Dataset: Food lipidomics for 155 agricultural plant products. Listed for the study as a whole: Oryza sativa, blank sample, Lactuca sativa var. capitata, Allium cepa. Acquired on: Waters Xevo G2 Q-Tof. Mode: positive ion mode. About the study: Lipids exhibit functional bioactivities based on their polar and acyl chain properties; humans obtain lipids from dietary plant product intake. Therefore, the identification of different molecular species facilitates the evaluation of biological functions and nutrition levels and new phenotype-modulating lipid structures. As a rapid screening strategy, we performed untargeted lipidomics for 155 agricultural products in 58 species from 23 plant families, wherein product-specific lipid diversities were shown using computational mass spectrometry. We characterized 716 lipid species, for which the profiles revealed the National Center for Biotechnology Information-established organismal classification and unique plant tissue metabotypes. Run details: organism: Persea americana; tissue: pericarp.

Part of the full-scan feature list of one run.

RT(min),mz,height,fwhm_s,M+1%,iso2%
0.88,356.277,1.8e3,8,-,-
0.88,325.178,1.0e3,7,-,-
0.88,288.288,8.4e2,6,-,-
0.88,129.105,5.8e2,9,-,-
0.91,171.146,9.2e2,5,-,-
0.91,221.190,5.2e2,10,-,-
0.91,429.306,5.0e2,9,-,-
0.92,451.262,1.5e3,4,-,-
0.92,310.238,1.5e3,7,-,-
0.92,333.243,1.4e3,5,-,-
0.92,433.257,8.7e2,9,-,-
0.92,129.103,5.4e2,8,-,-
0.92,153.095,5.3e2,8,-,-
0.94,170.130,1.5e3,58,-,-
0.94,462.307,7.8e2,8,-,-
0.94,146.983,4.7e2,5,-,-
0.95,227.166,1.7e3,7,-,-
0.95,269.216,1.1e3,1,-,-
0.95,428.295,8.0e2,6,-,-
0.95,250.222,4.4e2,1,-,-
0.95,149.932,1.7e3,19,-,-
0.95,228.198,1.5e3,8,-,-
0.95,185.158,9.5e2,1,-,-
0.95,237.188,7.9e2,2,-,-
0.95,323.260,7.3e2,5,-,-
0.95,198.154,4.8e2,2,-,-
0.96,251.206,5.2e2,2,-,-
0.96,135.120,1.6e3,5,-,-
0.96,171.153,1.1e3,3,-,-
0.96,251.183,5.4e2,3,-,-
0.96,149.139,4.9e2,2,-,-
0.96,446.311,1.6e3,3,-,-
0.96,190.960,1.1e3,11,-,-
0.96,253.184,7.4e2,2,-,-
0.96,316.287,6.2e2,1,-,-
0.97,592.452,6.7e2,2,-,-
0.97,268.236,5.0e2,6,-,-
0.97,237.192,4.9e2,2,-,-
0.98,317.251,6.3e2,3,-,-
0.98,391.280,4.7e2,5,-,-
0.98,296.229,4.5e2,1,-,-
0.98,249.222,2.6e3,4,-,-
0.98,577.139,4.8e2,5,-,-
0.99,149.135,1.4e3,5,-,-
0.99,236.174,9.2e2,2,-,-
0.99,233.156,5.1e2,3,-,-
0.99,199.173,4.8e2,4,-,-
0.99,333.240,4.7e2,3,-,-
1.00,343.224,9.2e2,3,-,-
1.00,308.227,1.5e3,6,-,-
1.00,137.135,6.3e2,5,-,-
1.01,231.215,1.4e3,1,-,-
1.01,395.278,6.8e2,3,-,-
1.01,109.103,6.1e2,5,-,-
1.01,277.179,4.9e2,5,-,-
1.01,277.218,1.7e3,2,-,-
1.01,333.250,5.1e2,4,-,-
1.01,313.251,4.7e2,3,-,-
1.01,128.112,4.3e2,4,-,-
1.02,295.227,2.5e3,6,-,-
1.02,151.113,1.6e3,5,-,-
1.02,335.261,4.8e2,5,-,-
1.02,114.094,9.9e2,4,-,-
1.02,277.251,7.6e2,3,-,-
1.02,393.264,5.5e2,4,-,-
1.02,193.162,5.2e2,2,-,-
1.02,338.234,1.3e3,4,-,-
1.02,293.213,1.0e3,3,-,-
1.02,279.200,1.0e3,3,-,-
1.02,233.161,9.2e2,1,-,-
1.02,170.136,7.5e2,3,-,-
1.02,301.220,5.4e2,3,-,-
1.02,229.204,4.4e2,6,-,-
1.03,312.256,1.3e3,3,-,-
1.03,275.200,1.1e3,5,-,-
1.03,191.181,1.1e3,5,-,-
1.03,221.119,1.0e3,3,-,-
1.03,193.199,5.3e2,3,-,-
1.03,204.186,4.9e2,3,-,-
1.03,256.199,7.3e2,4,-,-
1.03,297.244,7.0e2,3,-,-
1.04,294.208,2.6e3,5,-,-
1.04,237.186,1.7e3,3,22,-
1.04,229.191,6.5e2,2,-,-
1.04,324.255,5.2e2,2,-,-
1.04,177.166,5.0e2,4,-,-
1.04,347.221,4.7e2,4,-,-
1.04,301.214,4.7e2,4,-,-
1.04,339.245,4.4e2,2,-,-
1.04,199.172,4.3e2,2,-,-
1.05,188.960,1.8e3,6,-,-
1.05,190.958,1.5e3,30,-,-
1.05,235.207,6.6e2,5,-,-
1.05,311.219,5.9e2,2,-,-
1.05,163.143,5.4e2,4,-,-
1.05,175.146,5.8e2,3,-,-
1.05,317.251,2.2e3,2,24,-
1.05,293.215,1.3e3,4,-,-
1.05,297.233,6.1e2,3,-,-
1.05,315.194,4.8e2,1,-,-
1.06,304.234,1.6e3,2,-,-
1.06,247.165,9.8e2,4,-,-
1.06,323.259,6.5e2,4,-,-
1.06,221.114,4.5e2,2,-,-
1.06,379.293,8.5e2,1,-,-
1.06,265.214,8.3e2,3,-,-
1.06,321.254,7.9e2,2,-,-
1.06,299.244,4.4e2,1,-,-
1.07,293.211,8.9e2,4,-,-
1.07,335.249,7.1e2,2,-,-
1.07,123.120,5.4e2,3,-,-
1.07,257.225,5.2e2,3,-,-
1.07,167.147,4.9e2,2,-,-
1.07,257.229,4.5e2,3,-,-
1.08,147.118,7.4e2,1,-,-
1.08,195.137,6.5e2,1,-,-
1.08,352.289,5.6e2,2,-,-
1.08,161.135,5.0e2,2,-,-
1.08,169.122,4.9e2,2,-,-
1.08,338.267,6.2e2,2,-,-
1.08,376.259,4.4e2,3,-,-
1.08,285.223,8.7e2,4,-,-
1.08,109.103,8.1e2,2,-,-
1.08,345.247,6.4e2,2,-,-
1.08,486.313,5.1e2,2,-,-
1.08,163.076,4.5e2,3,-,-
1.09,190.961,1.4e3,2,-,-
1.09,247.171,1.4e3,2,-,-
1.09,269.212,1.1e3,3,-,-
1.10,286.240,2.5e3,3,-,-
1.10,267.197,8.4e2,2,-,-
1.10,247.181,8.2e2,1,-,-
1.10,199.176,5.8e2,5,-,-
1.10,291.198,5.0e2,3,-,-
1.10,275.274,7.8e2,2,-,-
1.10,274.239,7.7e2,4,-,-
1.10,275.205,4.9e2,3,-,-
1.10,283.228,4.3e2,1,-,-
1.11,415.248,7.1e2,4,-,-
1.11,251.204,6.8e2,2,-,-
1.12,302.257,1.4e3,5,-,-
1.12,304.244,6.3e2,1,-,-
1.12,285.228,5.5e2,2,-,-
1.12,318.258,2.3e3,4,-,-
1.12,330.265,1.9e3,4,-,-
1.12,426.317,9.8e2,3,-,-
1.12,217.162,5.1e2,6,-,-
1.12,322.278,1.2e3,2,-,-
1.12,300.246,9.8e2,8,-,-
1.13,388.306,8.8e2,4,-,-
1.13,281.225,5.9e2,2,-,-
1.13,349.240,8.3e2,3,-,-
1.13,281.228,8.0e2,2,-,-
1.13,376.254,4.3e2,10,-,-
1.14,228.198,1.6e3,18,-,-
1.14,195.140,1.2e3,9,-,-
1.14,380.287,7.2e2,3,-,-
1.14,155.109,5.0e2,7,-,-
1.14,357.302,4.5e2,2,-,-
1.14,245.228,5.3e2,5,-,-
1.15,326.274,7.2e2,9,-,-
1.15,171.143,7.2e2,3,-,-
1.15,339.289,5.9e2,6,-,-
1.15,143.072,5.8e2,2,-,-
1.15,341.253,5.0e2,3,-,-
1.15,277.217,2.0e3,9,-,-
1.15,197.156,1.3e3,7,-,-
1.15,339.294,7.3e2,10,-,-
1.15,325.272,6.8e2,2,-,-
1.15,326.268,6.6e2,3,-,-
1.15,187.151,5.6e2,3,-,-
1.15,442.314,5.0e2,10,-,-
1.16,163.150,1.8e3,7,-,-
1.16,190.960,1.4e3,11,-,-
1.16,153.130,1.4e3,7,-,-
1.16,355.284,1.4e3,14,-,-
1.16,204.182,1.2e3,2,-,-
1.16,197.154,1.1e3,4,-,-
1.16,207.176,9.5e2,4,-,-
1.16,315.241,8.8e2,10,-,-
1.16,337.276,5.7e2,10,-,-
1.16,342.299,4.9e2,2,-,-
1.18,217.196,2.6e3,10,-,-
1.18,233.155,1.6e3,8,14,-
1.18,375.251,1.4e3,12,-,-
1.18,354.299,1.2e3,7,-,-
1.18,181.125,9.6e2,6,-,-
1.18,382.327,9.2e2,7,-,-
1.18,247.207,9.0e2,6,-,-
1.18,243.214,8.5e2,7,-,-
1.18,218.197,7.4e2,6,-,-
1.18,268.199,6.1e2,9,-,-
1.18,217.158,5.4e2,8,-,-
1.18,189.167,5.4e2,6,-,-
1.18,333.240,4.3e2,9,-,-
1.21,109.104,1.8e3,8,-,-
1.21,121.103,1.7e3,10,-,-
1.21,340.281,1.6e3,7,-,-
1.21,175.150,1.2e3,8,-,-
1.21,161.133,1.1e3,9,-,-
